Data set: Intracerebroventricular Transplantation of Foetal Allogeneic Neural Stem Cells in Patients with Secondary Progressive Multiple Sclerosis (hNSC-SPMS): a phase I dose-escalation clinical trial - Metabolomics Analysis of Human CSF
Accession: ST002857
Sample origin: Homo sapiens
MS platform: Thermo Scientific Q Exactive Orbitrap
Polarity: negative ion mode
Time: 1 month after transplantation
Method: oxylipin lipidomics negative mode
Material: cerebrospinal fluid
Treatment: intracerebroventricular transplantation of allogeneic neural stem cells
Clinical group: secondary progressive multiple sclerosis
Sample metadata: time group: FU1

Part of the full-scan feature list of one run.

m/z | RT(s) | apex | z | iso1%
304.9644 | 251 | 1.9e5 | - | -
423.0095 | 251 | 1.8e5 | 1 | 26
495.0490 | 251 | 6.9e4 | 1 | 37
627.0370 | 251 | 5.9e4 | 1 | 62
350.9699 | 251 | 5.1e4 | - | -
512.9783 | 251 | 4.9e4 | - | -
347.0115 | 251 | 4.0e4 | - | -
303.9886 | 251 | 3.7e4 | - | -
507.0281 | 251 | 3.4e4 | - | -
434.9625 | 251 | 3.3e4 | - | -
274.9720 | 251 | 3.3e4 | - | -
530.0496 | 251 | 2.7e4 | - | -
517.0310 | 251 | 2.0e4 | - | -
313.1816 | 251 | 2.0e4 | - | -
199.1697 | 251 | 1.9e4 | - | -
271.2280 | 251 | 1.3e5 | 1 | 17
375.1459 | 251 | 2.8e4 | - | -
385.3073 | 251 | 2.7e4 | - | -
507.2235 | 252 | 1.1e5 | 1 | 24
239.4451 | 252 | 2.4e4 | - | -
529.2054 | 252 | 2.3e4 | - | -
795.3759 | 252 | 2.8e4 | 1 | 48
292.9953 | 253 | 3.1e4 | - | -
425.0535 | 253 | 1.8e5 | 1 | 32
349.0554 | 253 | 8.7e4 | 1 | 30
226.9867 | 253 | 5.8e4 | - | -
233.0280 | 253 | 5.7e4 | - | -
302.0228 | 253 | 4.4e4 | - | -
367.0140 | 253 | 4.3e4 | - | -
226.0066 | 253 | 3.4e4 | - | -
479.1084 | 253 | 3.0e4 | - | -
436.0825 | 253 | 2.7e4 | - | -
223.3763 | 254 | 1.1e5 | - | -
283.0860 | 254 | 8.7e4 | - | -
291.0161 | 254 | 8.6e4 | - | -
222.6842 | 254 | 4.1e4 | - | -
439.0537 | 254 | 3.0e4 | - | -
381.0535 | 254 | 2.6e4 | - | -
333.1368 | 254 | 1.4e5 | 1 | 18
223.3740 | 254 | 1.1e5 | - | -
222.6792 | 254 | 1.0e5 | - | -
319.1225 | 254 | 2.2e4 | - | -
201.9402 | 254 | 1.9e4 | - | -
383.2416 | 255 | 1.8e5 | 1 | 20
414.3229 | 255 | 3.8e4 | - | -
451.2294 | 255 | 3.1e4 | - | -
373.2129 | 255 | 2.8e4 | - | -
573.1093 | 255 | 2.3e4 | - | -
351.2309 | 255 | 1.9e4 | - | -
559.3854 | 255 | 7.0e4 | 1 | 34
365.1405 | 255 | 6.7e4 | 1 | 21
243.1965 | 255 | 4.1e4 | - | -
323.1065 | 255 | 3.3e4 | - | -
202.9390 | 255 | 2.0e4 | - | -
284.9743 | 255 | 6.4e4 | - | -
313.2385 | 256 | 6.7e4 | 1 | 19
445.0849 | 256 | 2.9e5 | 1 | 38
499.0723 | 256 | 2.0e5 | 1 | 43
509.1005 | 256 | 1.3e5 | 1 | 37
463.0957 | 256 | 1.3e5 | 1 | 32
242.0377 | 256 | 6.0e4 | - | -
243.0356 | 256 | 4.5e4 | - | -
553.1272 | 256 | 3.8e4 | - | -
168.0188 | 256 | 2.5e4 | - | -
503.0668 | 256 | 2.2e4 | - | -
375.0246 | 257 | 1.2e5 | 1 | 35
409.0220 | 257 | 7.1e4 | 1 | 29
441.0328 | 257 | 3.0e4 | - | -
595.0087 | 257 | 2.2e4 | - | -
297.2436 | 257 | 2.6e5 | 1 | 19
527.0206 | 257 | 2.5e5 | 1 | 45
436.9704 | 257 | 7.3e4 | 1 | 37
573.0263 | 257 | 5.8e4 | 1 | 48
377.0391 | 257 | 4.0e4 | - | -
311.2228 | 257 | 3.6e4 | - | -
562.9972 | 257 | 3.0e4 | - | -
171.1382 | 257 | 2.8e4 | - | -
391.2704 | 257 | 2.2e4 | - | -
167.0192 | 258 | 2.0e5 | - | -
195.0144 | 258 | 3.5e4 | - | -
485.0200 | 258 | 4.9e4 | 1 | 35
299.2230 | 258 | 4.0e4 | - | -
283.9943 | 258 | 2.0e4 | - | -
197.0927 | 258 | 1.9e4 | - | -
499.0204 | 258 | 1.9e4 | - | -
307.0471 | 258 | 6.3e4 | - | -
365.0347 | 258 | 3.8e4 | - | -
222.6831 | 258 | 3.7e4 | - | -
364.2858 | 258 | 2.7e4 | - | -
282.9949 | 259 | 1.1e5 | - | -
479.0172 | 259 | 2.5e4 | - | -
472.3395 | 259 | 2.3e4 | - | -
135.0552 | 260 | 1.9e4 | - | -
300.0256 | 260 | 2.6e5 | - | -
301.0232 | 260 | 2.1e5 | - | -
627.1647 | 260 | 1.1e5 | 1 | 48
269.0340 | 260 | 8.0e4 | - | -
415.3176 | 260 | 7.4e4 | 1 | 31
525.0413 | 260 | 3.8e4 | - | -
427.0498 | 260 | 3.3e4 | - | -
416.0019 | 260 | 3.1e4 | - | -
302.0230 | 260 | 3.1e4 | - | -
415.0039 | 260 | 2.8e4 | - | -
479.1079 | 260 | 1.9e4 | - | -
317.0717 | 260 | 1.7e5 | - | -
313.6582 | 260 | 9.2e4 | 1 | 26
425.0536 | 260 | 6.0e4 | - | -
403.1104 | 260 | 5.5e4 | - | -
381.0538 | 260 | 5.1e4 | 1 | 35
292.9952 | 260 | 3.2e4 | - | -
519.1028 | 260 | 3.1e4 | - | -
363.0773 | 260 | 2.7e4 | - | -
353.0488 | 260 | 2.5e4 | - | -
458.0011 | 260 | 2.2e4 | - | -
413.0031 | 260 | 2.2e4 | - | -
463.0593 | 261 | 1.1e5 | 1 | 39
517.0462 | 261 | 5.8e4 | 1 | 29
459.0070 | 261 | 5.2e4 | 1 | 40
312.5053 | 261 | 4.8e4 | - | -
291.1606 | 261 | 3.5e4 | - | -
312.4960 | 261 | 3.5e4 | - | -
318.9804 | 261 | 3.3e4 | - | -
437.0246 | 261 | 3.2e4 | - | -
558.0172 | 261 | 3.0e4 | - | -
456.3448 | 261 | 2.5e4 | - | -
527.0752 | 261 | 2.5e4 | - | -
409.2727 | 261 | 1.1e5 | 1 | 22
299.2589 | 261 | 4.3e4 | - | -
785.5064 | 261 | 2.2e4 | - | -
521.0826 | 262 | 1.6e5 | 1 | 48
585.0988 | 262 | 7.3e4 | 1 | 47
575.0702 | 262 | 6.2e4 | 1 | 37
226.9866 | 262 | 4.8e4 | - | -
407.2568 | 262 | 1.1e5 | - | -
326.1875 | 262 | 3.8e4 | - | -
409.2539 | 262 | 3.0e4 | - | -
449.0612 | 263 | 4.4e4 | - | -
377.2729 | 263 | 2.4e5 | - | -
224.0314 | 263 | 1.9e5 | - | -
166.2645 | 263 | 1.3e5 | - | -
166.7747 | 263 | 8.4e4 | - | -
151.9872 | 263 | 7.2e4 | - | -
427.0673 | 264 | 1.7e5 | - | -
101.9323 | 264 | 1.0e5 | - | -
132.9755 | 264 | 7.7e4 | - | -
165.4931 | 264 | 6.7e4 | - | -
150.4968 | 264 | 4.9e4 | - | -
137.0263 | 264 | 3.0e5 | - | -
153.0020 | 264 | 2.5e5 | - | -
376.0416 | 264 | 2.1e5 | - | -
193.0351 | 264 | 1.7e5 | - | -
422.1903 | 264 | 1.7e5 | - | -
165.8155 | 264 | 1.2e5 | - | -
164.5865 | 264 | 1.1e5 | - | -
166.8108 | 264 | 1.0e5 | - | -
136.9719 | 264 | 9.9e4 | - | -
212.0451 | 264 | 8.8e4 | - | -
455.0721 | 264 | 5.9e4 | - | -
359.0105 | 264 | 5.2e4 | - | -
133.9847 | 264 | 2.9e5 | - | -
168.0188 | 264 | 2.1e5 | - | -
179.0190 | 264 | 1.3e5 | - | -
152.9670 | 264 | 1.3e5 | - | -
233.0279 | 264 | 9.8e4 | - | -
477.1286 | 264 | 9.2e4 | - | -
487.0218 | 264 | 8.6e4 | - | -
358.0137 | 264 | 8.2e4 | - | -
195.0144 | 264 | 6.0e4 | - | -
213.0249 | 264 | 6.0e4 | - | -
426.0711 | 264 | 3.1e5 | - | -
213.0424 | 264 | 4.7e4 | - | -
632.0362 | 265 | 1.4e5 | - | -
505.0513 | 265 | 8.3e4 | - | -
165.8188 | 265 | 7.1e4 | - | -
378.2763 | 265 | 5.5e4 | - | -
221.1542 | 265 | 2.3e5 | - | -
358.9932 | 265 | 1.0e5 | - | -
240.0636 | 265 | 9.5e4 | - | -
532.0195 | 265 | 6.3e4 | - | -
266.1512 | 265 | 4.9e4 | - | -
499.0903 | 265 | 4.3e4 | - | -
357.0138 | 266 | 2.3e5 | - | -
250.1447 | 266 | 1.4e5 | - | -
164.9825 | 266 | 8.6e4 | - | -
241.1806 | 266 | 6.7e4 | - | -
349.2361 | 266 | 5.0e4 | - | -
499.0718 | 266 | 4.2e4 | - | -
146.9224 | 266 | 4.2e4 | - | -
125.0344 | 266 | 3.1e4 | - | -
201.0375 | 266 | 3.0e4 | - | -
187.1333 | 266 | 2.8e4 | - | -
105.0444 | 266 | 2.8e4 | - | -
635.0371 | 266 | 1.1e5 | 1 | 65
315.0581 | 266 | 4.5e4 | - | -
411.0192 | 266 | 4.0e4 | - | -
658.1585 | 266 | 3.9e4 | - | -
173.1171 | 266 | 3.2e4 | - | -
323.2200 | 266 | 3.1e4 | - | -
311.0629 | 266 | 3.0e4 | - | -
237.0437 | 266 | 2.9e4 | - | -
